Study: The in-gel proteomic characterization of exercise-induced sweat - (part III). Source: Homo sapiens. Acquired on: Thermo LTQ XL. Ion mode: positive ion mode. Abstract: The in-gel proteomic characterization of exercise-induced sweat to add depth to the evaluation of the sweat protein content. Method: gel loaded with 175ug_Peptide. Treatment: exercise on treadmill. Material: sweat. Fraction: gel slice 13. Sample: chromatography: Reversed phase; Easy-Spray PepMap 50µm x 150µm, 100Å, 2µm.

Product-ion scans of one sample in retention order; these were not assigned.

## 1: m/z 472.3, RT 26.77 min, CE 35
#mass/charge,Abundance %
255.2,100.0
272.1,45.5
454.2,44.2
426.1,42.8
427.0,27.4
455.1,22.4
442.5,20.2
175.2,18.4
212.1,11.4
425.4,11.4
453.4,10.4
254.2,10.2
158.0,9.8
436.1,8.2
140.1,7.4
280.2,6.9
440.0,6.4
232.0,6.3

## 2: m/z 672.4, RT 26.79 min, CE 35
#mass/charge,Abundance %
628.5,100.0
654.6,45.8
255.2,32.7
653.8,31.6
655.5,17.2
652.1,13.5
636.0,13.0
558.0,12.3
574.3,9.8
640.1,9.5
272.3,9.1
642.4,8.1
637.2,7.6
633.9,6.7
610.3,6.7
270.1,6.7
472.3,6.2
368.2,5.5

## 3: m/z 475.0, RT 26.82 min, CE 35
#mass/charge,Abundance %
266.0,100.0
232.0,24.3
457.9,22.6
457.0,10.5
456.1,4.0
298.0,3.1
295.8,3.0
338.1,2.7
355.0,2.2
155.9,2.1
439.0,2.1

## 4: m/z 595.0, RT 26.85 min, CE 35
#mass/charge,Abundance %
418.0,100.0
266.0,66.8
475.0,56.9
577.1,49.2
352.0,39.4
578.1,37.4
513.2,17.9
231.9,15.3
480.9,15.2
386.0,15.0
265.0,12.8
559.0,12.7
472.1,12.2
576.0,11.5
488.2,10.3
575.0,8.9
548.7,8.7
419.0,8.6

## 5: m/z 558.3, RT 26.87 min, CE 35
#mass/charge,Abundance %
541.3,100.0
513.3,53.1
430.3,38.3
412.1,19.7
384.3,18.3
514.3,11.6
540.0,11.2
539.3,7.6
542.2,7.4
538.0,6.1
526.0,6.0
522.1,4.8
443.8,4.7
299.1,4.3
383.7,3.3
327.2,3.1
521.3,3.0
214.0,2.9

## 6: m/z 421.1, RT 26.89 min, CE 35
#mass/charge,Abundance %
210.0,100.0
403.1,36.9
404.0,35.5
402.4,19.7
377.0,7.4
322.0,7.2
401.1,6.6
384.8,4.9
330.0,3.4
323.1,3.2
178.1,3.2
387.1,3.1
376.1,2.9
307.1,2.8
420.7,2.8
374.9,2.6
348.8,2.6
288.0,2.5

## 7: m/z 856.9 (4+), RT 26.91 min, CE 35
#mass/charge,Abundance %
787.7,100.0
839.0,33.6
927.2,18.6
874.3,17.1
787.1,16.1
950.8,15.3
898.1,12.6
513.3,12.2
783.3,10.4
836.7,10.4
820.9,9.7
794.2,9.0
742.5,9.0
1050.1,8.7
838.0,8.6
812.4,7.7
647.3,7.5
840.1,7.0

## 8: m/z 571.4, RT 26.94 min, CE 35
#mass/charge,Abundance %
553.2,100.0
554.1,50.0
255.2,39.6
535.0,21.0
536.1,17.7
552.3,15.7
551.0,15.5
456.9,14.8
458.0,14.2
539.0,13.8
368.4,11.7
272.1,11.5
527.1,11.0
541.3,10.7
478.1,10.7
513.1,7.7
526.2,7.4
532.9,7.0

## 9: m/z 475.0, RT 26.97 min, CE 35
#mass/charge,Abundance %
266.0,100.0
231.9,22.7
458.0,18.1
457.1,13.6
456.3,5.4
295.9,3.2
429.0,2.7
297.9,2.5
428.0,2.2
156.0,2.1
430.7,2.1

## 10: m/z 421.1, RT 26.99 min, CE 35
#mass/charge,Abundance %
210.0,100.0
404.0,37.8
403.1,32.8
402.4,16.4
376.8,6.3
306.8,5.4
400.9,5.0
326.9,4.7
329.9,4.3
385.1,4.1
290.0,3.4
322.1,3.3
323.1,3.1
389.0,3.0
412.3,2.9
178.1,2.7
390.6,2.7
375.1,2.4

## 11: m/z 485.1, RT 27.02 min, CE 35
#mass/charge,Abundance %
425.1,100.0
467.0,22.8
466.2,16.0
336.1,12.7
379.1,11.8
468.1,9.1
231.9,8.9
393.1,6.4
465.2,6.0
266.0,4.5
453.0,4.2
366.0,4.0
288.1,3.9
308.2,3.6
426.2,3.6
449.0,3.5
200.1,3.2
351.0,2.8

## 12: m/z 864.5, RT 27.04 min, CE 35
#mass/charge,Abundance %
846.6,100.0
708.5,66.9
804.6,39.3
820.4,34.6
845.8,24.4
804.0,12.6
750.0,11.0
828.1,9.6
802.4,7.7
834.6,6.4
794.7,6.2
664.4,5.5
844.1,5.1
828.7,4.5
760.5,3.8
410.3,3.7
690.4,3.2
749.3,3.1

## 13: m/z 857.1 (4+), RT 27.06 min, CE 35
#mass/charge,Abundance %
787.7,100.0
838.5,19.1
927.0,17.8
1049.9,14.0
820.5,13.1
874.3,13.0
839.3,11.2
897.8,10.9
974.4,10.4
513.2,10.3
836.9,10.1
783.1,9.2
743.0,8.9
950.8,7.6
812.4,7.1
875.0,6.9
647.2,6.7
805.4,5.9

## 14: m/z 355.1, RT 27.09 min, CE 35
#mass/charge,Abundance %
267.1,100.0
337.0,30.2
338.0,11.3
284.8,11.1
266.3,8.5
336.3,7.4
311.2,6.5
339.1,4.5
318.8,3.5
178.0,3.1
270.2,3.1

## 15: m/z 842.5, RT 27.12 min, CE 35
#mass/charge,Abundance %
824.7,100.0
798.6,86.1
436.2,43.6
824.1,31.4
535.3,30.0
553.3,27.7
812.6,20.9
825.6,20.0
454.2,19.4
272.2,15.5
571.5,14.6
255.2,14.5
472.4,11.5
806.1,11.5
780.4,11.4
727.9,9.7
482.3,8.1
282.0,7.3

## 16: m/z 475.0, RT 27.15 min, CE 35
#mass/charge,Abundance %
266.0,100.0
232.1,23.5
457.9,14.8
457.0,9.5
456.2,3.4
298.0,2.4
295.9,2.2
428.1,2.2
439.0,2.2
355.0,2.2

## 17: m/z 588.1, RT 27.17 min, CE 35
#mass/charge,Abundance %
571.1,100.0
570.0,96.1
453.1,64.7
323.1,60.4
473.9,55.3
377.0,51.2
493.9,49.7
320.0,36.4
288.1,35.4
551.9,29.4
497.1,24.1
479.2,22.9
481.3,22.8
556.1,21.0
568.0,19.9
569.2,19.8
443.1,19.7
411.1,19.6

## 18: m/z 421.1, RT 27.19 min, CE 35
#mass/charge,Abundance %
210.0,100.0
403.1,68.7
404.1,52.2
402.3,28.4
401.1,13.9
377.1,9.9
388.9,8.9
322.1,8.0
384.9,6.8
375.1,6.6
327.0,6.1
420.8,6.0
347.2,5.3
349.1,4.8
390.7,4.7
392.4,4.4
376.3,4.0
307.2,4.0

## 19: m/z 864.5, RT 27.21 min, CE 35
#mass/charge,Abundance %
846.6,100.0
708.5,62.5
804.6,34.4
820.6,32.3
846.0,25.2
749.9,15.9
804.0,13.3
847.5,11.8
828.6,8.9
802.5,8.2
827.7,7.9
664.5,7.4
844.0,5.9
834.6,5.1
410.3,4.3
817.6,3.7
800.6,3.7
690.4,3.4

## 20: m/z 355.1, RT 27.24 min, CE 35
#mass/charge,Abundance %
267.1,100.0
336.9,40.8
285.1,12.5
338.0,11.7
266.4,11.5
311.1,10.0
339.1,3.8
327.1,2.7
335.1,2.5
309.0,2.1

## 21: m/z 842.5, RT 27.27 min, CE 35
#mass/charge,Abundance %
824.5,100.0
798.5,71.7
436.2,45.5
535.2,27.1
553.4,24.8
454.2,21.6
825.5,21.1
812.6,18.2
823.8,16.5
255.2,15.9
272.3,15.9
571.5,13.0
472.4,10.9
353.2,9.6
728.0,8.7
780.7,8.6
422.3,7.3
806.3,7.2

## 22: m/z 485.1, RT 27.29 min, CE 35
#mass/charge,Abundance %
425.1,100.0
467.1,23.5
466.3,17.6
336.1,15.3
379.2,13.4
232.0,10.1
468.1,9.2
465.2,5.3
393.0,5.0
449.0,4.6
288.0,4.2
426.1,4.2
266.1,4.1
366.1,3.9
439.1,3.6
453.1,3.4
377.2,2.9
200.2,2.8

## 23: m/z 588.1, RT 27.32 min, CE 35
#mass/charge,Abundance %
570.0,100.0
571.2,88.0
453.1,58.0
474.0,56.8
377.0,54.9
323.0,48.3
481.2,45.1
494.1,36.9
497.1,35.0
552.0,34.2
288.0,30.2
320.0,27.1
567.8,27.0
555.8,24.5
569.3,23.9
441.9,21.9
411.2,20.1
544.2,19.6

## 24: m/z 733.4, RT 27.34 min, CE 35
#mass/charge,Abundance %
716.2,100.0
715.0,91.6
377.2,84.6
262.1,58.3
244.1,49.4
619.0,41.5
697.0,38.0
713.0,31.6
490.2,28.1
359.2,23.8
245.1,18.9
596.9,18.6
376.6,18.2
462.2,17.5
698.1,16.6
342.1,14.9
714.2,13.9
688.2,13.9

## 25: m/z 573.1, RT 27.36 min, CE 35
#mass/charge,Abundance %
554.8,100.0
556.0,57.3
210.1,44.4
458.9,34.8
553.0,22.0
537.1,20.8
529.0,15.0
526.9,15.0
553.9,8.7
255.2,8.5
458.1,8.2
478.9,8.0
514.0,7.7
256.2,7.4
528.0,7.1
540.7,6.4
536.2,6.4
477.2,5.4

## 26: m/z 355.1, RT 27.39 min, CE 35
#mass/charge,Abundance %
267.1,100.0
336.9,38.2
285.0,11.6
338.0,9.1
311.1,5.6
265.9,4.0
178.0,3.0
327.0,2.7
339.1,2.6
284.3,2.6
253.1,2.4
319.0,2.2
324.6,2.1

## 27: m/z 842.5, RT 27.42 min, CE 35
#mass/charge,Abundance %
824.6,100.0
798.7,50.9
436.2,36.5
535.2,27.0
553.3,24.8
798.1,17.5
571.4,17.3
823.9,16.0
825.7,15.8
454.2,15.7
812.6,14.4
272.2,14.0
805.7,11.1
780.6,10.9
727.8,9.8
255.1,9.8
806.5,8.1
631.2,7.9

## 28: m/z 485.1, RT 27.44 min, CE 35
#mass/charge,Abundance %
425.1,100.0
467.0,32.1
336.1,13.3
379.1,12.0
466.1,9.9
232.1,8.9
468.1,7.9
464.9,6.3
448.9,5.1
266.1,4.7
426.1,4.4
439.1,3.8
393.0,3.6
391.0,3.5
200.0,3.1
369.1,2.9
378.3,2.9
265.1,2.8

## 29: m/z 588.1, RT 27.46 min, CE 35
#mass/charge,Abundance %
571.1,100.0
570.1,95.3
569.4,58.6
473.9,52.9
453.1,47.3
323.1,46.2
551.9,43.3
494.0,41.6
377.2,34.0
288.1,33.6
320.1,32.2
481.2,29.7
567.9,28.7
411.2,23.2
555.9,22.9
441.8,19.6
443.2,18.9
496.6,17.6

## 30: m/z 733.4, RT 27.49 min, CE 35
#mass/charge,Abundance %
716.3,100.0
377.2,89.4
715.2,67.5
714.5,62.6
262.1,55.7
619.1,55.5
244.2,54.3
712.9,40.7
697.0,36.6
688.6,31.9
245.1,28.9
490.2,27.2
462.2,19.4
701.1,18.3
686.6,18.2
342.3,18.2
635.1,17.8
695.0,17.0

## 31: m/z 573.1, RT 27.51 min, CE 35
#mass/charge,Abundance %
554.9,100.0
210.0,84.1
556.1,45.8
554.2,37.3
555.5,37.2
553.0,35.0
459.0,30.6
537.0,26.4
529.0,16.0
541.0,15.8
458.2,14.8
475.0,12.0
479.0,10.9
454.7,10.4
527.0,8.7
515.1,8.6
536.0,8.4
483.0,8.2

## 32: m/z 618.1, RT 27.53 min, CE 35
#mass/charge,Abundance %
409.1,100.0
600.0,89.0
316.0,70.7
599.2,47.9
601.1,46.9
443.1,34.2
407.0,33.0
529.2,21.0
581.4,19.8
585.9,17.4
597.0,17.3
504.1,16.0
582.3,15.4
527.1,13.4
503.3,13.1
598.2,12.8
571.9,12.6
441.2,12.0

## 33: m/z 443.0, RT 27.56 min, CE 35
#mass/charge,Abundance %
266.0,100.0
425.1,77.2
426.2,58.9
424.3,38.7
200.0,35.0
264.9,33.0
409.9,23.1
336.0,19.3
427.1,16.5
323.0,15.9
232.0,12.5
156.0,12.1
407.1,11.3
399.0,10.2
423.3,9.9
410.8,9.5
349.1,9.5
352.1,8.8

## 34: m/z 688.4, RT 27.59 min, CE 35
#mass/charge,Abundance %
670.4,100.0
401.3,74.3
521.2,45.6
539.3,45.2
488.3,35.6
470.3,33.0
652.5,29.2
477.2,23.3
557.3,23.0
383.4,20.9
651.8,17.3
573.9,14.9
669.5,14.8
634.3,13.9
479.2,13.4
668.0,12.6
644.1,10.5
408.1,10.4

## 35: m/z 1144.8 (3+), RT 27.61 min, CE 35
#mass/charge,Abundance %
1314.2,100.0
1052.2,99.4
1460.0,53.1
513.4,51.7
1051.4,41.2
1313.4,34.1
1460.8,29.3
1314.8,28.9
1392.9,28.4
1108.4,26.4
1321.6,26.0
1125.5,23.5
1349.4,23.2
1393.6,19.3
1107.6,17.5
805.3,17.4
1320.8,14.0
1046.4,13.8

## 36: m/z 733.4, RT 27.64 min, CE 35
#mass/charge,Abundance %
715.0,100.0
716.3,63.1
377.2,54.2
619.0,35.2
696.8,27.6
244.2,26.5
688.4,24.8
262.1,22.9
490.3,22.2
713.0,16.7
658.3,15.0
701.0,12.6
634.8,12.4
702.3,12.2
686.9,11.3
462.2,11.2
245.2,11.0
359.3,10.9

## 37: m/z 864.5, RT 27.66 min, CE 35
#mass/charge,Abundance %
846.8,100.0
708.5,62.6
804.5,45.7
794.8,35.7
845.8,33.2
820.5,25.9
749.9,18.7
827.9,16.7
844.0,12.8
828.7,7.5
802.6,5.9
817.8,5.8
805.7,5.7
664.4,4.5
513.4,4.4
822.6,4.2
768.1,4.1
834.5,3.7

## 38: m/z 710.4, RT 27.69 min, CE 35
#mass/charge,Abundance %
597.3,100.0
692.5,77.6
596.2,41.1
666.3,20.7
673.9,20.3
691.7,19.8
579.5,14.8
690.0,12.9
680.4,9.9
535.3,8.3
551.4,7.7
664.0,7.6
574.1,6.6
423.4,6.3
648.3,6.0
671.8,5.1
567.2,5.0
595.6,4.6

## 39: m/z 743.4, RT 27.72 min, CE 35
#mass/charge,Abundance %
725.4,100.0
699.4,38.3
255.1,14.7
320.2,13.2
726.5,13.2
629.1,12.9
707.0,12.0
436.1,11.5
724.4,9.4
722.9,9.0
272.3,8.3
713.4,8.0
472.3,7.0
337.1,6.6
454.2,6.5
708.6,6.5
681.3,6.2
385.4,5.7

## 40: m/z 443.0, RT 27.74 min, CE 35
#mass/charge,Abundance %
425.1,100.0
266.0,96.1
426.1,54.5
424.1,49.2
265.1,40.3
200.1,37.2
323.0,28.9
335.9,26.5
409.9,23.6
407.0,21.4
423.0,15.9
352.0,15.6
411.0,11.7
349.1,11.0
328.5,10.6
351.1,10.6
232.1,10.5
399.1,10.4

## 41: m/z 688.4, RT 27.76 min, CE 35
#mass/charge,Abundance %
670.2,100.0
401.1,64.7
652.3,50.6
521.3,35.2
488.3,33.5
539.3,30.2
573.9,27.8
557.2,25.0
470.4,23.3
477.2,23.0
383.4,19.9
671.2,19.8
651.6,13.8
479.1,13.6
634.5,12.6
668.1,12.2
669.3,11.2
650.0,9.6

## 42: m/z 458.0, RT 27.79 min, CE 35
#mass/charge,Abundance %
440.1,100.0
425.9,79.6
266.1,69.8
439.3,40.2
441.2,30.5
422.0,22.7
265.2,20.3
200.1,16.3
338.0,13.2
414.1,13.2
281.0,12.4
215.0,11.4
437.8,10.9
398.6,10.0
386.2,8.7
438.7,8.7
363.9,8.6
429.8,8.3

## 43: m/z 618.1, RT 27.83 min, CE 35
#mass/charge,Abundance %
600.0,100.0
409.1,86.4
315.9,68.7
601.0,56.3
599.2,54.6
443.1,35.0
581.8,33.7
407.0,24.7
504.0,21.4
598.0,19.4
529.2,16.4
586.0,14.8
502.9,13.9
527.3,13.4
408.4,13.3
596.9,12.2
571.9,11.0
482.1,10.8

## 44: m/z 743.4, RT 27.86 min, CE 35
#mass/charge,Abundance %
725.4,100.0
699.5,39.0
726.5,19.6
629.0,18.3
707.0,16.5
255.2,14.8
713.5,12.2
337.1,11.6
724.6,10.1
320.2,9.8
436.2,9.1
723.0,7.9
704.8,6.4
454.3,6.1
697.0,5.2
664.3,4.8
472.5,4.7
681.3,4.4

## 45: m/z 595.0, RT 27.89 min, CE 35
#mass/charge,Abundance %
418.0,100.0
577.2,90.8
266.0,76.9
475.0,63.1
576.4,55.6
578.0,48.4
352.1,47.7
481.0,31.9
558.9,30.3
513.2,23.3
575.0,21.9
232.0,20.2
472.2,16.5
386.2,13.6
551.1,13.4
563.0,13.0
549.0,12.4
500.9,11.8

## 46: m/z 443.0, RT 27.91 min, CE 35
#mass/charge,Abundance %
266.1,100.0
425.0,92.7
426.0,65.8
424.1,53.2
200.0,30.9
265.0,28.4
323.1,21.7
336.1,17.1
407.0,16.1
423.1,15.5
411.0,14.0
399.0,13.7
442.8,13.3
351.1,12.5
348.9,10.8
352.1,10.3
282.1,10.3
410.0,10.2

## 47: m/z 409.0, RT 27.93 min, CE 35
#mass/charge,Abundance %
391.0,100.0
323.2,45.3
390.2,44.2
392.0,32.7
318.1,32.6
231.9,20.9
315.0,16.9
364.3,14.5
365.1,13.2
373.0,11.6
320.2,11.4
363.0,11.1
234.1,10.3
389.1,9.8
367.6,9.3
381.2,8.4
409.1,7.3
266.1,7.0

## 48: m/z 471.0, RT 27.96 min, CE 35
#mass/charge,Abundance %
425.0,100.0
453.1,36.9
454.2,26.2
232.0,15.6
379.1,13.3
452.3,11.7
336.1,10.7
434.8,7.9
266.1,4.6
260.1,4.2
427.0,4.2
451.0,4.1
376.9,3.8
178.1,3.4
356.9,3.4
278.2,3.3
262.1,3.1
323.2,3.0

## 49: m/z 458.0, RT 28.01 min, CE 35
#mass/charge,Abundance %
440.1,100.0
266.0,90.9
439.3,66.3
425.9,51.6
441.1,31.8
200.0,26.6
264.9,22.7
413.9,20.0
281.1,18.9
422.1,16.5
338.2,13.4
363.7,13.1
215.0,12.1
296.0,10.5
399.1,10.1
421.4,9.6
234.1,8.3
407.9,8.3

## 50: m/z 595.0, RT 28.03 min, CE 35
#mass/charge,Abundance %
418.0,100.0
576.9,99.5
266.1,69.1
475.1,60.6
578.0,54.8
352.0,35.8
576.1,34.8
558.9,30.9
574.8,26.7
265.3,22.6
513.1,22.1
232.1,21.4
548.9,21.0
551.1,20.2
481.0,18.6
472.2,16.3
386.1,13.7
557.0,12.5

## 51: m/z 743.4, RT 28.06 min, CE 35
#mass/charge,Abundance %
725.8,100.0
725.0,73.9
699.4,45.6
707.0,26.2
628.9,23.3
255.2,19.1
320.1,15.7
723.3,12.6
436.1,11.9
696.9,11.9
272.3,10.9
337.1,10.3
713.6,9.4
708.1,9.0
654.3,8.0
646.2,7.4
454.4,7.2
629.9,6.7

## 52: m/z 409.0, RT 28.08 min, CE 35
#mass/charge,Abundance %
391.0,100.0
323.0,52.4
390.2,46.6
318.1,33.8
392.0,29.2
232.0,23.8
365.0,18.8
363.1,13.0
373.1,11.7
320.1,10.9
266.0,10.3
315.0,9.4
367.2,9.2
409.0,9.1
389.0,8.7
381.2,8.4
274.1,8.0
234.1,7.9

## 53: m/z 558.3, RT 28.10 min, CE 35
#mass/charge,Abundance %
541.2,100.0
540.1,63.3
513.3,43.7
430.3,39.6
539.2,26.9
522.0,22.2
412.2,22.1
384.3,20.2
514.3,19.3
538.0,16.5
542.1,13.2
444.1,9.5
523.0,8.2
443.4,8.0
512.0,6.6
348.2,6.1
464.9,5.8
445.1,5.6

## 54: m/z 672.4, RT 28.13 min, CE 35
#mass/charge,Abundance %
653.9,100.0
628.4,79.0
654.8,76.4
557.8,46.1
636.1,46.0
255.2,21.9
652.0,20.6
625.9,16.2
633.9,14.2
639.9,14.1
574.3,12.1
578.0,11.4
472.3,11.2
613.0,11.1
598.3,10.1
640.7,9.9
581.0,9.9
575.5,9.1

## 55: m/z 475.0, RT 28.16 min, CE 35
#mass/charge,Abundance %
266.0,100.0
232.0,22.8
457.1,18.3
458.0,13.7
456.4,10.9
442.1,5.0
380.9,4.4
443.1,4.0
439.0,3.1
430.9,3.0
428.0,2.7
455.1,2.6
430.1,2.5
367.0,2.4
178.1,2.4
429.0,2.1

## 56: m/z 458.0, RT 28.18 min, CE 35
#mass/charge,Abundance %
266.0,100.0
440.1,83.8
425.9,43.0
439.3,35.6
441.1,23.9
199.9,23.7
265.0,23.6
421.9,18.1
281.1,16.0
338.2,12.8
215.1,10.0
395.2,9.3
279.9,8.9
411.9,7.2
344.1,6.8
295.9,6.4
438.1,6.3
457.7,6.2

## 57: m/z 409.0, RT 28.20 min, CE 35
#mass/charge,Abundance %
390.9,100.0
323.1,49.1
318.1,30.8
392.0,28.3
390.0,26.3
232.0,18.7
320.1,12.8
365.0,10.6
363.1,10.4
266.1,8.9
367.6,8.7
233.8,8.1
274.0,7.2
286.1,7.1
373.2,6.9
259.9,6.7
350.1,6.4
295.2,5.8

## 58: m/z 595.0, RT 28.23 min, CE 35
#mass/charge,Abundance %
577.0,100.0
418.0,61.7
266.0,39.6
475.0,35.7
578.1,31.4
576.2,31.1
352.0,26.0
559.0,25.1
513.3,23.1
574.9,19.5
481.0,19.3
563.0,13.3
550.4,13.0
500.9,11.5
472.2,10.4
556.8,9.8
558.2,9.6
459.1,8.9

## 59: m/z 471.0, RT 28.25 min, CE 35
#mass/charge,Abundance %
425.1,100.0
453.1,40.2
452.3,23.6
454.0,22.1
379.0,13.7
231.9,13.1
336.1,9.9
434.9,8.1
427.0,7.8
450.8,5.4
357.0,5.4
438.9,4.6
178.0,4.4
442.9,4.2
426.0,3.9
376.7,3.7
265.8,3.7
366.1,3.7

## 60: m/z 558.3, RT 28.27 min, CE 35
#mass/charge,Abundance %
541.3,100.0
539.9,82.0
513.3,53.7
430.3,38.2
514.4,30.5
384.3,27.5
522.0,17.0
412.1,16.3
542.3,15.6
539.1,15.5
537.9,14.6
444.1,10.5
443.3,9.3
452.1,8.9
521.3,8.7
525.9,8.5
511.9,8.0
523.1,7.4

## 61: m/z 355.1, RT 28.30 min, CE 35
#mass/charge,Abundance %
267.0,100.0
337.0,30.9
284.8,14.1
338.1,5.6
311.1,4.3
336.2,3.7
354.8,3.7
339.1,3.5
318.8,2.9
335.0,2.5
253.1,2.1

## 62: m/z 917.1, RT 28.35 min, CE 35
#mass/charge,Abundance %
706.2,100.0
705.6,33.9
899.0,22.2
708.2,16.3
900.2,10.8
529.2,10.4
497.2,10.3
495.1,9.8
707.2,9.8
802.9,8.4
880.7,6.3
704.3,5.0
543.0,4.0
897.1,3.6
689.2,3.5
881.6,3.4
898.1,3.1
740.0,2.9

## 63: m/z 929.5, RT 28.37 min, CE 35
#mass/charge,Abundance %
910.9,100.0
911.8,76.6
814.8,69.3
892.8,43.0
748.5,33.5
765.3,31.7
883.0,26.8
766.4,25.9
815.6,24.8
635.2,23.8
909.0,21.9
792.9,20.3
884.7,16.7
783.5,16.6
910.0,15.6
721.0,15.5
493.2,14.2
624.8,13.5

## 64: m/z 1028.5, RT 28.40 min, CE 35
#mass/charge,Abundance %
1010.7,100.0
914.0,77.1
1009.7,74.3
992.1,64.2
1011.6,46.6
1008.2,38.9
992.9,30.1
734.6,28.9
864.4,28.2
865.4,27.9
984.7,24.0
858.5,23.4
978.7,22.1
847.8,21.9
990.0,21.9
751.5,21.7
653.1,21.3
994.2,20.3

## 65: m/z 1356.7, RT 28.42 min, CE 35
#mass/charge,Abundance %
1338.6,100.0
1337.7,57.8
1339.8,56.6
1192.5,33.1
1127.9,32.6
1312.8,31.9
635.3,31.9
1314.2,31.9
929.4,30.9
1097.3,25.6
1321.4,25.5
986.8,24.6
1334.1,24.4
841.3,23.5
801.5,23.5
1046.0,22.4
1028.9,21.4
993.8,20.8

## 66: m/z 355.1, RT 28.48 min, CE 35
#mass/charge,Abundance %
267.0,100.0
336.9,37.0
285.0,11.5
338.0,6.9
339.1,6.0
311.0,3.6
318.9,3.3
354.9,2.1
325.1,2.0

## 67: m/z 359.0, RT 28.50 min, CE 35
#mass/charge,Abundance %
341.0,100.0
340.3,19.6
342.1,8.5
315.1,8.4
323.0,6.7
270.1,6.4
269.1,5.5
331.0,5.1
318.0,4.8
326.9,4.5
314.1,4.4
359.0,4.2
286.9,4.0
187.0,3.8
297.2,3.7
288.3,3.6
254.1,3.4
264.8,3.2

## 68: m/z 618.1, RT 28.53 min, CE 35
#mass/charge,Abundance %
600.0,100.0
316.0,58.6
409.1,58.4
601.1,43.4
599.1,39.6
443.2,24.9
582.0,21.5
407.2,21.4
504.0,18.6
581.2,16.9
597.1,16.3
503.1,16.1
598.0,13.5
574.0,12.4
572.1,11.2
525.1,10.3
573.1,9.4
529.2,9.2

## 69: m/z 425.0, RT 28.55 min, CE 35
#mass/charge,Abundance %
407.1,100.0
333.9,77.8
406.3,53.2
249.9,42.8
318.1,22.6
319.9,18.5
331.0,15.3
408.0,15.1
289.7,13.2
391.1,13.1
381.0,11.7
336.0,11.6
404.9,11.4
363.1,10.9
389.1,10.5
367.2,9.9
379.0,8.3
316.2,7.8

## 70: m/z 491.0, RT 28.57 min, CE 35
#mass/charge,Abundance %
473.0,100.0
474.0,55.9
472.1,50.6
457.9,42.3
370.8,25.2
471.0,19.7
402.0,16.7
396.9,16.5
455.0,16.4
382.0,13.4
458.9,12.6
447.2,11.2
377.0,9.4
403.0,9.3
470.0,9.1
446.2,7.2
401.0,6.2
445.2,6.1

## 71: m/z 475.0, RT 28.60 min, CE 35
#mass/charge,Abundance %
266.0,100.0
457.0,26.0
231.9,21.4
458.0,15.4
456.2,14.7
442.1,6.1
429.2,5.1
381.0,4.7
439.0,4.5
430.5,4.4
455.1,4.1
443.1,3.8
459.2,3.3
265.0,3.2
361.1,2.8
296.0,2.7
178.0,2.7
366.2,2.4

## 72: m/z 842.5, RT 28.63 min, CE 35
#mass/charge,Abundance %
824.9,100.0
823.9,74.2
798.7,37.6
436.2,32.5
728.0,26.1
805.9,25.9
822.1,20.5
553.4,19.1
535.2,18.5
780.3,17.9
812.7,16.9
795.7,16.5
705.9,16.4
798.0,16.1
806.8,15.3
631.3,15.1
779.0,11.7
803.7,10.4

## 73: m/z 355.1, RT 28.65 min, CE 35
#mass/charge,Abundance %
267.0,100.0
337.0,26.9
285.0,10.9
338.1,6.5
336.2,4.1
310.9,3.3
339.1,3.3
326.9,2.6
335.0,2.4
354.9,2.3
265.8,2.2

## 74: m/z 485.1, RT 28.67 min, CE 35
#mass/charge,Abundance %
425.1,100.0
467.1,64.1
466.2,30.4
448.7,17.4
379.1,13.5
336.2,11.9
232.0,10.6
468.1,10.1
453.1,10.1
465.0,9.5
447.0,7.6
371.0,7.4
426.2,6.9
391.0,6.7
441.0,6.4
369.2,5.5
452.1,5.3
265.6,5.0
